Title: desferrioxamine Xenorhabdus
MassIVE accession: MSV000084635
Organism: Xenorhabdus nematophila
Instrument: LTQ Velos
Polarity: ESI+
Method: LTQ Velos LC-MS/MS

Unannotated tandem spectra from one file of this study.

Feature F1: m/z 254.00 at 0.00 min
# over 20%
194.051 / 195.010 / 237.051

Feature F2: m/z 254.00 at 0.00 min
# over 20%
194.041 / 195.006 / 237.100

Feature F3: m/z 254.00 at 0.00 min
# over 20%
194.083 / 195.061 / 237.102

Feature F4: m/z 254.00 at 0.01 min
# over 20%
194.042 / 195.004 / 237.041

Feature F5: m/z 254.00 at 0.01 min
# over 20%
194.031 / 194.995 / 237.063

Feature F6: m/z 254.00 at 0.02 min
# over 20%
194.033 / 195.136 / 237.046

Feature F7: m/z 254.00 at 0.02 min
# over 20%
194.006 / 194.993 / 237.047

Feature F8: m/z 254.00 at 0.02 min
# over 20%
194.042 / 195.009 / 237.041
# up to 20%
212.036

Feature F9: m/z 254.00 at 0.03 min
# over 20%
194.026 / 194.982 / 237.027
# up to 20%
220.031

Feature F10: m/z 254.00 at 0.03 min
# over 20%
194.039 / 195.002 / 237.053

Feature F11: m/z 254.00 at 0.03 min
# over 20%
194.060 / 195.005 / 237.047

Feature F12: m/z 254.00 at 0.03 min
# over 20%
194.041 / 194.992 / 237.016

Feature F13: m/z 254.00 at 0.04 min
# over 20%
194.043 / 195.009 / 237.069

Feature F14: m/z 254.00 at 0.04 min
# over 20%
194.056 / 195.017 / 237.067
# up to 20%
212.032

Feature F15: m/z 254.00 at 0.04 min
# over 20%
194.043 / 195.020 / 237.078

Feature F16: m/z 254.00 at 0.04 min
# over 20%
194.065 / 195.177 / 237.034

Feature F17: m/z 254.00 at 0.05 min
# over 20%
194.048 / 195.003 / 237.067

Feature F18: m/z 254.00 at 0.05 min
# over 20%
194.028 / 194.992 / 237.025

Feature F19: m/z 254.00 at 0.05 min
# over 20%
194.054 / 194.998 / 237.017
# up to 20%
219.987

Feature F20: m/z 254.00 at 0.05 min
# over 20%
194.054 / 195.011 / 237.036
# up to 20%
220.004

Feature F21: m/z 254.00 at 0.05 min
# over 20%
194.043 / 194.989 / 237.044

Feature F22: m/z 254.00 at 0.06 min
# over 20%
194.070 / 195.008 / 237.062

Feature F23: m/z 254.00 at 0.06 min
# over 20%
194.029 / 195.007 / 237.043

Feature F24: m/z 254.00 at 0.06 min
# over 20%
194.062 / 195.001 / 237.052

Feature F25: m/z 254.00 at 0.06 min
# over 20%
194.068 / 195.014 / 237.070

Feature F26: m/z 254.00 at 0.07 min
# over 20%
194.045 / 195.004 / 237.036

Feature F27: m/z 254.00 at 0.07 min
# over 20%
194.014 / 194.991 / 237.034

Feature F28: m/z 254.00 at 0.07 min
# over 20%
194.037 / 195.014 / 237.056

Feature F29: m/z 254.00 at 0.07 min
# over 20%
194.040 / 195.012 / 237.064

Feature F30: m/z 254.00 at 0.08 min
# over 20%
194.029 / 194.986 / 237.056
# up to 20%
212.043

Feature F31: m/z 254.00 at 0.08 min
# over 20%
194.076 / 195.161 / 237.068

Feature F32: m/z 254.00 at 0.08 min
# over 20%
194.043 / 194.996 / 237.046

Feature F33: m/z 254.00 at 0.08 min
# over 20%
194.035 / 194.981 / 237.029

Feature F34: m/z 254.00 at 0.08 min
# over 20%
194.017 / 194.989 / 237.062
# up to 20%
212.040

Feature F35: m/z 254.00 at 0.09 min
# over 20%
194.033 / 194.986 / 237.045
# up to 20%
220.004

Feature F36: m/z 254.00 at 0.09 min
# over 20%
194.070 / 195.020 / 237.064

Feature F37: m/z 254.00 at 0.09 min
# over 20%
194.081 / 195.035 / 237.085

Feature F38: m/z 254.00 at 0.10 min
# over 20%
194.044 / 195.011 / 237.080
# up to 20%
220.033

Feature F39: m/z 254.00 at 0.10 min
# over 20%
194.046 / 195.006 / 237.052

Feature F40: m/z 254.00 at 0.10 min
# over 20%
194.055 / 195.209
# up to 20%
237.059

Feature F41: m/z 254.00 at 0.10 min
# over 20%
194.039 / 195.025 / 237.045

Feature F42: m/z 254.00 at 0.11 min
# over 20%
194.070 / 195.018 / 237.076

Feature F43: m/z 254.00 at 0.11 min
# over 20%
194.021 / 194.968 / 237.021

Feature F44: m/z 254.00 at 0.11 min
# over 20%
194.056 / 195.019 / 237.060

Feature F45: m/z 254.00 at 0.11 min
# over 20%
194.060 / 195.137 / 237.050

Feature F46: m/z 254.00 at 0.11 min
# over 20%
194.026 / 195.009 / 237.066

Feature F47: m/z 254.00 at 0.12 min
# over 20%
194.047 / 194.967 / 237.040

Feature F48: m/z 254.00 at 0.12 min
# over 20%
194.093 / 195.051 / 237.079
# up to 20%
212.108

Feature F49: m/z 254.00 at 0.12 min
# over 20%
194.032 / 194.994 / 237.023

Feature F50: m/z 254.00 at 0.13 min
# over 20%
194.035 / 194.995 / 237.038

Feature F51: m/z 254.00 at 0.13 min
# over 20%
194.050 / 194.980 / 237.054
# up to 20%
212.074

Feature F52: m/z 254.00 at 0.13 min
# over 20%
194.061 / 195.035 / 237.081
# up to 20%
212.076

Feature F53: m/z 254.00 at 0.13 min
# over 20%
194.032 / 195.009 / 237.032

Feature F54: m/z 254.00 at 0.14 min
# over 20%
194.079 / 195.009 / 237.064

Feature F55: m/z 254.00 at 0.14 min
# over 20%
194.054 / 194.999 / 237.055

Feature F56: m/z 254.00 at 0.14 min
# over 20%
194.074 / 195.156 / 237.067

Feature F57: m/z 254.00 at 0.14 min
# over 20%
194.057 / 195.000 / 237.063

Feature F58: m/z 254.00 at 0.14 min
# over 20%
194.038 / 195.004 / 237.063

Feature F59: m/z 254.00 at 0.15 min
# over 20%
194.054 / 195.186 / 237.057

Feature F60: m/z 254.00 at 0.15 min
# over 20%
194.069 / 195.034 / 237.068
